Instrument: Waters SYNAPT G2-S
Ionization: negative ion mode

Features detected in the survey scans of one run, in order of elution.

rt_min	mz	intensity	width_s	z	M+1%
9.82	354.216	1.5e2	26	-	-
9.82	285.133	1.3e2	32	-	-
9.82	182.009	1.2e2	24	-	-
9.82	338.123	1.2e2	20	-	-
9.87	267.152	2.6e2	38	-	-
9.87	167.107	2.0e2	104	-	-
9.87	297.019	2.0e2	78	-	-
9.87	102.956	1.9e2	64	-	-
9.87	533.385	1.7e2	70	-	-
9.87	449.293	1.7e2	58	-	-
9.87	182.874	1.4e2	26	-	-
9.87	209.047	1.3e2	38	-	-
9.87	243.196	1.3e2	20	-	-
9.92	134.894	2.0e2	254	-	-
9.92	398.230	2.0e2	52	-	-
9.92	129.017	1.9e2	64	-	-
9.92	337.237	1.8e2	35	-	-
9.92	229.144	1.7e2	70	-	-
9.92	212.910	1.6e2	18	-	-
9.92	229.951	1.4e2	32	-	-
9.92	157.931	1.3e2	12	-	-
9.97	505.351	2.3e2	96	-	-
9.97	571.497	2.3e2	90	-	-
9.97	725.511	2.1e2	136	-	-
9.97	211.134	1.8e2	49	-	-
9.97	485.278	1.8e2	67	-	-
9.97	283.153	1.7e2	21	-	-
9.97	738.481	1.4e2	21	-	-
9.97	170.945	1.4e2	29	-	-
9.97	285.243	1.4e2	18	-	-
9.97	251.058	1.3e2	29	-	-
9.97	86.986	1.2e2	66	-	-
10.02	441.249	2.0e2	23	-	-
10.02	173.030	1.9e2	50	-	-
10.02	401.123	1.7e2	102	-	-
10.02	962.663	1.5e2	18	-	-
10.02	267.092	1.4e2	15	-	-
10.07	223.134	2.4e2	222	-	-
10.07	265.108	1.9e2	41	-	-
10.07	220.146	1.6e2	52	-	-
10.07	251.130	1.6e2	46	-	-
10.07	393.231	1.5e2	43	-	-
10.07	260.109	1.1e2	26	-	-
10.12	235.926	2.4e2	159	-	-
10.12	171.065	2.2e2	72	-	-
10.12	328.185	2.1e2	38	-	-
10.12	237.079	2.1e2	61	-	-
10.12	292.987	1.8e2	61	-	-
10.20	144.923	2.6e2	247	-	-
10.20	1031.575	2.1e2	197	-	-
10.25	381.374	2.4e2	105	-	-
10.25	223.028	1.9e2	87	-	-
10.25	186.035	1.8e2	29	-	-
10.25	351.144	1.7e2	32	-	-
10.25	313.104	1.6e2	87	-	-
10.25	378.156	1.5e2	46	-	-
10.25	86.986	1.2e2	66	-	-
10.30	128.928	2.6e2	145	-	-
10.30	229.089	2.1e2	35	-	-
10.30	397.158	1.8e2	26	-	-
10.30	138.104	1.7e2	43	-	-
10.30	327.257	1.6e2	35	-	-
10.30	266.005	1.5e2	26	-	-
10.30	439.378	1.3e2	21	-	-
10.30	296.044	1.3e2	26	-	-
10.35	171.984	2.5e2	64	-	-
10.35	381.374	2.4e2	105	-	-
10.35	189.058	2.0e2	52	-	-
10.35	463.309	1.9e2	180	-	-
10.35	295.177	1.8e2	20	-	-
10.35	668.517	1.5e2	55	-	-
10.35	249.033	1.4e2	23	-	-
10.35	130.982	1.3e2	29	-	-
10.35	395.318	1.3e2	12	-	-
10.40	397.331	2.7e2	247	-	-
10.40	331.121	2.1e2	55	-	-
10.40	278.139	2.0e2	46	-	-
10.40	395.169	1.9e2	26	-	-
10.40	499.363	1.8e2	159	-	-
10.40	202.030	1.8e2	75	-	-
10.40	365.157	1.8e2	35	-	-
10.40	182.873	1.4e2	15	-	-
10.40	249.977	1.2e2	32	-	-
10.45	322.213	2.3e2	242	-	-
10.45	272.091	2.2e2	20	-	-
10.45	267.196	2.0e2	53	-	-
10.45	554.262	2.0e2	32	-	-
10.45	179.037	2.0e2	87	-	-
10.45	85.005	1.9e2	32	-	-
10.45	341.141	1.8e2	32	-	-
10.45	627.130	1.7e2	69	-	-
10.45	357.164	1.6e2	110	-	-
10.45	968.664	1.3e2	15	-	-
10.45	423.164	1.2e2	38	-	-
10.50	151.040	2.2e2	180	-	-
10.50	244.986	1.9e2	37	-	-
10.50	158.892	1.8e2	75	-	-
10.50	251.018	1.7e2	200	-	-
10.50	440.187	1.6e2	37	-	-
10.50	951.677	1.6e2	78	-	-
